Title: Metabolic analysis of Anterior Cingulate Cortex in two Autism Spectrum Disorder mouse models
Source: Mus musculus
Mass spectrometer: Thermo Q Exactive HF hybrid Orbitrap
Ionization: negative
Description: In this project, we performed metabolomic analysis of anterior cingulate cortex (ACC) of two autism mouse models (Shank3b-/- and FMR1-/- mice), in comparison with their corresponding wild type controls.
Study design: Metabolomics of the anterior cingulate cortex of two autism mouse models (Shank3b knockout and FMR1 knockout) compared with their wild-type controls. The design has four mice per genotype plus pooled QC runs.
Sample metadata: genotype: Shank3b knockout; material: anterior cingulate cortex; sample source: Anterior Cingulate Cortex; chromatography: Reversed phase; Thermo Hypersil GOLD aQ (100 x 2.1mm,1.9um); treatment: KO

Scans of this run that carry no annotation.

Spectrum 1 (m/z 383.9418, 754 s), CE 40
**High (> 40 %)** 59.014
**Mid (10–40 %)** 177.826 61.727
**Low (≤ 10 %)** 69.241 101.174

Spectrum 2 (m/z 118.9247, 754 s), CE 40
**High (> 40 %)** 118.925
**Low (≤ 10 %)** 101.924 99.926 100.926

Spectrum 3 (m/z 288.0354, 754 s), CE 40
**High (> 40 %)** 288.035
**Mid (10–40 %)** 142.926 260.261 232.820

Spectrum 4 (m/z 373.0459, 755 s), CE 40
**High (> 40 %)** 357.013 208.977 225.008 59.014
**Mid (10–40 %)** 113.102

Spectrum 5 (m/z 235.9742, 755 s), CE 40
**High (> 40 %)** 59.014
**Low (≤ 10 %)** 191.985 235.974 208.951 60.017

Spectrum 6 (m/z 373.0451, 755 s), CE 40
**High (> 40 %)** 357.015 225.010 373.048
**Mid (10–40 %)** 208.978 184.984 51.010 168.791

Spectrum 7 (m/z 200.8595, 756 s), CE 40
**High (> 40 %)** 99.926 200.860
**Low (≤ 10 %)** 100.926 59.014

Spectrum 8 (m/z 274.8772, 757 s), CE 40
**High (> 40 %)** 142.925 130.017 260.862
**Mid (10–40 %)** 242.851 131.014 144.033 129.021 231.050 232.049 145.029
**Low (≤ 10 %)** 143.126 143.036 198.804 52.913

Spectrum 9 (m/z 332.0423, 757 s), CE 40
**High (> 40 %)** 142.926 332.042 302.285
**Mid (10–40 %)** 288.036 141.929 314.031 163.803

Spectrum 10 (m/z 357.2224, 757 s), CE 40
**High (> 40 %)** 142.925 62.091 252.302 94.014

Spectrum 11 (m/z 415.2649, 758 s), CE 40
**High (> 40 %)** 120.013
**Mid (10–40 %)** 84.280 129.915 92.627
**Low (≤ 10 %)** 90.904

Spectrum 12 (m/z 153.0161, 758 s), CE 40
**High (> 40 %)** 133.009
**Mid (10–40 %)** 153.017
**Low (≤ 10 %)** 134.009 123.654 146.649

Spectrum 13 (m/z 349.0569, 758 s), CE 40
**High (> 40 %)** 218.031 80.929 155.133 111.887

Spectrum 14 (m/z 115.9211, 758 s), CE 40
**High (> 40 %)** 115.921 99.926
**Low (≤ 10 %)** 100.926 99.906

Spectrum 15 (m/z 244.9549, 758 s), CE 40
**High (> 40 %)** 142.925 244.955
**Low (≤ 10 %)** 143.925 141.930 144.923 226.855 149.857 68.000 169.098

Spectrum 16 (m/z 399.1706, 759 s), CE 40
**High (> 40 %)** 154.948
**Low (≤ 10 %)** 172.959 399.172 302.300 279.128 51.983 95.941 51.901

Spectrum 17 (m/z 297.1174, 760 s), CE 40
**High (> 40 %)** 297.117
**Mid (10–40 %)** 233.154
**Low (≤ 10 %)** 116.930 271.700

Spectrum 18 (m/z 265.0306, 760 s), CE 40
**High (> 40 %)** 133.009
**Mid (10–40 %)** 265.032 131.014 221.023 142.925
**Low (≤ 10 %)** 134.009 59.014 53.022

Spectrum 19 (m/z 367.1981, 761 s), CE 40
**High (> 40 %)** 142.925 114.178 73.074 144.697 153.703 80.310 78.562 56.320 51.332 53.076 73.327

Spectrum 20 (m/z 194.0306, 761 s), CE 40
**High (> 40 %)** 130.018 59.014 176.895 131.013 162.835

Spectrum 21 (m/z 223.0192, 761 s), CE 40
**High (> 40 %)** 223.020
**Mid (10–40 %)** 179.015 99.926
**Low (≤ 10 %)** 76.985

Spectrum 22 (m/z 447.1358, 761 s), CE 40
**High (> 40 %)** 447.135
**Mid (10–40 %)** 78.959 149.001 302.278
**Low (≤ 10 %)** 95.043 318.794 216.833 78.955 80.101 223.898 197.211 67.016

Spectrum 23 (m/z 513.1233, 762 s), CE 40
**High (> 40 %)** 115.921
**Mid (10–40 %)** 304.954 361.039 417.110

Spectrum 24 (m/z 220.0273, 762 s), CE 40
**High (> 40 %)** 220.027
**Low (≤ 10 %)** 89.003 143.925 88.006 202.017 202.850 117.929 118.925 175.952 87.007 107.013 176.020 80.971 145.138

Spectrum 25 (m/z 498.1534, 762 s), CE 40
**High (> 40 %)** 456.142 90.215 173.268 431.343 138.278 64.294 60.139 50.608

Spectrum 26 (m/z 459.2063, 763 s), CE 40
**High (> 40 %)** 154.948 276.286 249.743 107.991 118.943

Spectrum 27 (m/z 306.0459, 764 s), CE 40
**High (> 40 %)** 288.036 174.024 175.021
**Mid (10–40 %)** 306.044 131.014 130.018 244.025 302.300 289.035
**Low (≤ 10 %)** 262.036 123.105 73.070 85.021

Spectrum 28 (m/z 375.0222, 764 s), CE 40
**High (> 40 %)** 375.022 79.958 235.956
**Mid (10–40 %)** 65.069 64.077

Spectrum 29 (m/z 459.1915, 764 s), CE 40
**High (> 40 %)** 154.948 273.312 173.945 102.954 298.203 216.904

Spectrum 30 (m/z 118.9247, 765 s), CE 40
**High (> 40 %)** 118.925
**Low (≤ 10 %)** 101.924 99.926

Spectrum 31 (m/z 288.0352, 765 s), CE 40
**High (> 40 %)** 288.035
**Mid (10–40 %)** 142.925
**Low (≤ 10 %)** 107.093 197.056 159.854 277.279 162.001

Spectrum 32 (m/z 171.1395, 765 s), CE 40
**High (> 40 %)** 171.139
**Low (≤ 10 %)** 171.106 171.021 171.175

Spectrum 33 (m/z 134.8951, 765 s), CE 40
**High (> 40 %)** 134.895
**Low (≤ 10 %)** 99.926 117.919

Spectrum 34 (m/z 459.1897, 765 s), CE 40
**High (> 40 %)** 323.238 345.649 84.198 78.322 53.030 56.910 80.789

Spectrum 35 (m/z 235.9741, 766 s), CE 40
**High (> 40 %)** 59.014
**Low (≤ 10 %)** 191.984 235.974 208.951 60.017

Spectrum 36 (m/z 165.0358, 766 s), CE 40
**High (> 40 %)** 145.029 118.925
**Mid (10–40 %)** 138.151 147.881 131.097

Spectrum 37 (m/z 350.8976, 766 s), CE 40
**High (> 40 %)** 306.907
**Low (≤ 10 %)** 96.960 270.930 172.948 101.135

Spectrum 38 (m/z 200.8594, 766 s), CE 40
**High (> 40 %)** 99.926 200.860
**Low (≤ 10 %)** 100.926 59.014 99.906

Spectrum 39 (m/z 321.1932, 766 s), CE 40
**High (> 40 %)** 321.193 76.970
**Mid (10–40 %)** 303.182
**Low (≤ 10 %)** 94.981 150.989 287.153 305.161 134.994 152.969 74.991 142.925 302.277 93.001 149.010

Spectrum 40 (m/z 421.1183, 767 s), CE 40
**High (> 40 %)** 421.123
**Mid (10–40 %)** 127.934 221.192 271.897

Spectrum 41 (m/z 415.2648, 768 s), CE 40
**High (> 40 %)** 120.013
**Mid (10–40 %)** 302.298 110.990 295.060

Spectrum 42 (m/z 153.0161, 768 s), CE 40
**High (> 40 %)** 133.010
**Mid (10–40 %)** 153.016
**Low (≤ 10 %)** 66.998 76.044

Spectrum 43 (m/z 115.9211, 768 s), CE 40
**High (> 40 %)** 115.921
**Mid (10–40 %)** 99.926
**Low (≤ 10 %)** 100.926

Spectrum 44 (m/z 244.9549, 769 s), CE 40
**High (> 40 %)** 142.925 244.955
**Low (≤ 10 %)** 143.925 170.939 141.929 101.141 163.905 142.959 220.773 137.052 195.089 199.197

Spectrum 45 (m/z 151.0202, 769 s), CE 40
**High (> 40 %)** 131.014
**Mid (10–40 %)** 132.013 136.017
**Low (≤ 10 %)** 115.083 87.007

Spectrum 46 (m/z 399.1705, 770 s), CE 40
**High (> 40 %)** 154.948
**Mid (10–40 %)** 399.171
**Low (≤ 10 %)** 172.958 381.160 365.126 302.302

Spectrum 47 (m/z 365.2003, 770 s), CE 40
**High (> 40 %)** 193.280 51.619 123.420 54.513 104.911 210.685 270.787 58.101 239.808

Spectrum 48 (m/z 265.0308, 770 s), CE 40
**High (> 40 %)** 133.010
**Mid (10–40 %)** 265.031 221.024 131.014
**Low (≤ 10 %)** 142.926 247.021

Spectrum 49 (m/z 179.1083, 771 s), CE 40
**High (> 40 %)** 179.108
**Low (≤ 10 %)** 145.801

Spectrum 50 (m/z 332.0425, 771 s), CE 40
**High (> 40 %)** 142.926 314.032 332.041
**Mid (10–40 %)** 288.035 133.855

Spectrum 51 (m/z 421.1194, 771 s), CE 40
**High (> 40 %)** 302.291 421.118 101.133 330.996
**Mid (10–40 %)** 68.991 52.944

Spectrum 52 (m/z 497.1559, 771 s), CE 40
**High (> 40 %)** 356.982 65.712 59.041 72.434 72.430 75.537

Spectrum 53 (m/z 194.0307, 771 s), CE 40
**High (> 40 %)** 59.014 131.014 51.107 105.699 186.305
**Mid (10–40 %)** 117.242 93.762 63.506

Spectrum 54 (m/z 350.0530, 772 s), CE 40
**High (> 40 %)** 302.304 306.906 218.031 309.674 67.982

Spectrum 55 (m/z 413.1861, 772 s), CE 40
**High (> 40 %)** 168.963
**Mid (10–40 %)** 154.948 115.921 269.807 116.930
**Low (≤ 10 %)** 279.875 250.158 372.918 115.891 124.050

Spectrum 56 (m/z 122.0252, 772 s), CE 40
**High (> 40 %)** 94.030 122.025 66.035
**Mid (10–40 %)** 59.033 86.080

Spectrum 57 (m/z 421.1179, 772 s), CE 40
**High (> 40 %)** 421.119 302.294
**Mid (10–40 %)** 172.955 404.935 56.065 73.064 190.245

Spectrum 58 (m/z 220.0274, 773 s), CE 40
**High (> 40 %)** 220.027
**Low (≤ 10 %)** 89.003 88.006 143.926 202.853 87.007 117.929 86.010 176.021 177.017 90.877

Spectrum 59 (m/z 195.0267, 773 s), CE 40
**High (> 40 %)** 132.013 131.015 176.895 175.023 177.018
**Mid (10–40 %)** 74.038

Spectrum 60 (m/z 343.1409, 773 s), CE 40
**High (> 40 %)** 142.925 343.140 141.929 177.903
**Mid (10–40 %)** 99.926 302.289 124.124 185.834 187.066 97.086
